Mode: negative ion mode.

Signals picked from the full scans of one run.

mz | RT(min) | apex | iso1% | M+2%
977.265 | 4.29 | 3.2e2 | - | -
693.083 | 4.29 | 2.7e2 | 36 | -
721.037 | 4.29 | 2.5e2 | - | -
1313.212 | 4.29 | 2.4e2 | 95 | -
591.135 | 4.29 | 2.0e2 | - | -
734.074 | 4.29 | 1.9e2 | - | -
1241.239 | 4.29 | 1.4e2 | - | -
1246.252 | 4.29 | 1.4e2 | - | -
1311.202 | 4.29 | 1.3e2 | - | -
715.041 | 4.29 | 1.2e2 | - | -
1201.299 | 4.29 | 1.1e2 | - | -
607.137 | 4.29 | 1.1e2 | - | -
629.139 | 4.29 | 8.4e1 | - | -
631.138 | 4.29 | 4.2e1 | - | -
1217.332 | 4.30 | 3.6e3 | 60 | -
1220.340 | 4.30 | 2.9e2 | - | -
623.163 | 4.32 | 1.8e4 | - | -
624.174 | 4.32 | 3.3e3 | - | -
771.092 | 4.32 | 7.3e2 | - | -
773.094 | 4.32 | 3.2e2 | - | -
767.052 | 4.32 | 2.8e2 | - | -
725.092 | 4.32 | 2.4e2 | - | -
763.055 | 4.32 | 1.9e2 | - | -
676.078 | 4.32 | 9.5e1 | - | -
739.211 | 4.34 | 5.6e2 | 40 | -
431.096 | 4.34 | 5.0e1 | - | -
752.030 | 4.34 | 4.4e1 | - | -
609.146 | 4.35 | 3.3e3 | 35 | -
711.072 | 4.35 | 2.3e2 | - | -
665.072 | 4.35 | 1.4e2 | - | -
755.040 | 4.35 | 1.4e2 | - | -
1203.297 | 4.35 | 8.1e1 | - | -
754.039 | 4.35 | 8.1e1 | - | -
749.040 | 4.35 | 7.9e1 | - | -
563.142 | 4.37 | 4.2e2 | 27 | -
402.091 | 4.37 | 4.0e2 | - | -
419.138 | 4.40 | 2.2e2 | - | -
160.893 | 4.40 | 6.6e1 | - | -
161.896 | 4.40 | 4.1e1 | - | -
164.894 | 4.44 | 4.1e1 | - | -
250.946 | 4.44 | 2.6e1 | - | -
161.893 | 4.47 | 3.6e1 | - | -
492.112 | 4.47 | 3.2e1 | - | -
478.069 | 4.49 | 3.1e2 | - | -
563.144 | 4.49 | 6.5e1 | - | -
146.900 | 4.49 | 2.8e1 | - | -
739.218 | 4.52 | 1.4e2 | - | -
144.899 | 4.52 | 2.8e1 | - | -
158.893 | 4.54 | 3.7e1 | - | -
603.609 | 4.57 | 5.1e1 | - | -
577.157 | 4.59 | 5.3e4 | 32 | -
1155.328 | 4.59 | 4.7e4 | 61 | 23
1733.504 | 4.59 | 4.0e3 | - | -
577.741 | 4.59 | 3.1e3 | - | -
1735.509 | 4.59 | 2.3e3 | - | -
1736.010 | 4.59 | 8.4e2 | - | -
1789.428 | 4.59 | 3.4e2 | - | -
578.889 | 4.59 | 3.1e2 | - | -
1472.874 | 4.59 | 3.0e2 | 79 | -
640.160 | 4.59 | 2.3e2 | - | -
1183.289 | 4.59 | 2.0e2 | - | -
675.136 | 4.59 | 1.5e2 | - | -
581.181 | 4.59 | 1.5e2 | - | -
580.554 | 4.59 | 1.4e2 | - | -
1301.231 | 4.59 | 1.3e2 | 59 | 66
615.145 | 4.59 | 1.2e2 | - | -
1212.257 | 4.59 | 1.2e2 | - | -
696.103 | 4.59 | 9.8e1 | - | -
1285.243 | 4.59 | 7.1e1 | - | -
1279.230 | 4.59 | 7.0e1 | - | -
809.094 | 4.59 | 5.5e1 | - | -
693.113 | 4.59 | 3.3e1 | - | -
723.056 | 4.61 | 8.0e2 | 32 | -
725.080 | 4.61 | 7.5e2 | 35 | -
721.055 | 4.61 | 6.4e2 | 71 | -
720.055 | 4.61 | 5.3e2 | - | -
719.058 | 4.61 | 3.2e2 | - | -
1257.259 | 4.61 | 1.9e2 | - | -
718.072 | 4.61 | 1.8e2 | - | -
678.092 | 4.61 | 9.0e1 | - | -
1208.248 | 4.61 | 8.9e1 | - | -
645.153 | 4.61 | 5.3e1 | - | -
893.702 | 4.61 | 4.7e1 | - | -
739.058 | 4.61 | 4.4e1 | - | -
741.061 | 4.61 | 3.9e1 | - | -
891.206 | 4.61 | 3.9e1 | - | -
679.089 | 4.63 | 6.2e2 | 33 | 46
727.090 | 4.63 | 2.6e2 | - | -
827.022 | 4.63 | 1.2e2 | - | -
672.085 | 4.63 | 8.3e1 | - | -
729.089 | 4.63 | 7.4e1 | - | -
807.109 | 4.63 | 3.8e1 | - | -
116.929 | 4.63 | 3.4e1 | - | -
735.071 | 4.63 | 2.9e1 | - | -
1185.341 | 4.66 | 6.8e2 | - | -
755.094 | 4.66 | 6.8e2 | - | -
757.097 | 4.66 | 2.8e2 | - | -
751.062 | 4.66 | 2.4e2 | - | -
521.203 | 4.66 | 1.9e2 | - | -
709.096 | 4.66 | 1.7e2 | - | -
747.059 | 4.66 | 1.6e2 | - | -
711.089 | 4.66 | 8.4e1 | - | -
594.168 | 4.66 | 3.6e1 | - | -
607.170 | 4.68 | 1.0e4 | 27 | -
753.063 | 4.68 | 3.1e2 | - | -
750.057 | 4.68 | 1.4e2 | - | -
419.138 | 4.68 | 9.6e1 | - | -
244.062 | 4.71 | 9.4e1 | - | -
115.004 | 4.71 | 4.8e1 | - | -
246.938 | 4.73 | 2.6e1 | - | -
717.284 | 4.74 | 8.1e1 | 43 | -
585.197 | 4.74 | 5.2e1 | - | -
1011.276 | 4.76 | 8.7e1 | - | -
632.021 | 4.76 | 8.5e1 | - | -
146.901 | 4.76 | 3.3e1 | - | -
144.904 | 4.76 | 3.2e1 | - | -
389.122 | 4.78 | 1.3e3 | 29 | -
505.136 | 4.78 | 1.0e3 | 31 | -
561.055 | 4.78 | 3.4e2 | 30 | -
633.020 | 4.78 | 1.6e2 | - | -
559.052 | 4.78 | 7.5e1 | - | -
629.022 | 4.78 | 6.9e1 | - | -
627.016 | 4.78 | 6.6e1 | - | -
704.951 | 4.78 | 5.1e1 | - | -
195.067 | 4.78 | 4.3e1 | - | -
718.082 | 4.78 | 2.6e1 | - | -
1085.349 | 4.80 | 2.8e1 | - | -
306.077 | 4.83 | 1.9e2 | - | -
631.027 | 4.83 | 4.8e1 | - | -
761.263 | 4.83 | 2.6e1 | - | -
917.242 | 4.85 | 1.5e2 | 50 | -
845.216 | 4.85 | 1.2e2 | - | -
193.050 | 4.85 | 8.9e1 | - | -
246.939 | 4.85 | 2.6e1 | - | -
735.073 | 4.86 | 1.3e3 | 35 | -
732.066 | 4.86 | 6.1e2 | 73 | 33
224.068 | 4.86 | 5.8e2 | - | -
340.079 | 4.86 | 4.9e2 | - | -
677.138 | 4.86 | 4.3e2 | - | -
805.034 | 4.86 | 3.6e2 | - | -
804.033 | 4.86 | 3.0e2 | - | -
438.997 | 4.86 | 2.2e2 | - | -
801.035 | 4.86 | 2.2e2 | - | -
728.073 | 4.86 | 2.1e2 | - | -
440.999 | 4.86 | 1.8e2 | - | -
225.067 | 4.86 | 1.7e2 | - | -
484.971 | 4.86 | 1.3e2 | - | -
649.181 | 4.86 | 1.2e2 | - | -
442.994 | 4.86 | 8.6e1 | - | -
731.067 | 4.86 | 6.5e1 | - | -
115.004 | 4.86 | 6.5e1 | - | -
479.995 | 4.86 | 6.4e1 | - | -
877.967 | 4.86 | 5.3e1 | - | -
456.001 | 4.86 | 4.3e1 | - | -
222.054 | 4.86 | 4.1e1 | - | -
399.002 | 4.86 | 3.5e1 | - | -
179.071 | 4.86 | 3.5e1 | - | -
500.957 | 4.86 | 3.1e1 | - | -
588.924 | 4.88 | 5.7e1 | - | -
1058.361 | 4.88 | 3.1e1 | - | -
164.046 | 4.90 | 5.9e1 | - | -
586.902 | 4.90 | 3.7e1 | - | -
133.014 | 4.95 | 1.6e2 | - | -
533.164 | 4.95 | 3.7e1 | - | -
542.914 | 4.95 | 3.3e1 | - | -
140.902 | 4.95 | 2.8e1 | - | -
161.894 | 4.97 | 4.3e1 | - | -
158.894 | 4.97 | 4.3e1 | - | -
164.894 | 4.98 | 4.5e1 | - | -
864.232 | 5.00 | 1.4e2 | 50 | -
162.893 | 5.00 | 9.9e1 | - | -
160.893 | 5.00 | 6.9e1 | - | -
389.125 | 5.02 | 2.3e2 | - | -
593.160 | 5.02 | 5.3e1 | - | -
505.137 | 5.05 | 1.6e2 | 36 | -
416.106 | 5.10 | 9.1e2 | 23 | -
477.107 | 5.10 | 1.7e2 | - | -
158.892 | 5.12 | 3.2e1 | - | -
673.213 | 5.17 | 6.1e1 | - | -
248.942 | 5.25 | 3.3e1 | - | -
946.280 | 5.27 | 3.9e1 | - | -
419.136 | 5.29 | 6.3e2 | - | -
591.068 | 5.29 | 1.2e2 | - | -
223.063 | 5.29 | 4.6e1 | - | -
663.033 | 5.29 | 4.1e1 | - | -
389.032 | 5.32 | 2.0e2 | - | -
894.244 | 5.32 | 5.9e1 | - | -
966.288 | 5.32 | 2.5e1 | - | -
302.791 | 5.32 | 2.5e1 | - | -
143.901 | 5.34 | 2.7e1 | - | -
923.299 | 5.37 | 5.0e1 | - | -
144.899 | 5.41 | 2.7e1 | - | -
161.894 | 5.44 | 4.6e1 | - | -
304.792 | 5.48 | 2.5e1 | - | -
248.938 | 5.53 | 2.5e1 | - | -
757.236 | 5.54 | 1.5e2 | 44 | -
250.943 | 5.54 | 3.0e1 | - | -
403.044 | 5.56 | 1.2e3 | 24 | 22
407.044 | 5.56 | 1.3e2 | - | -
435.037 | 5.56 | 4.2e1 | - | -
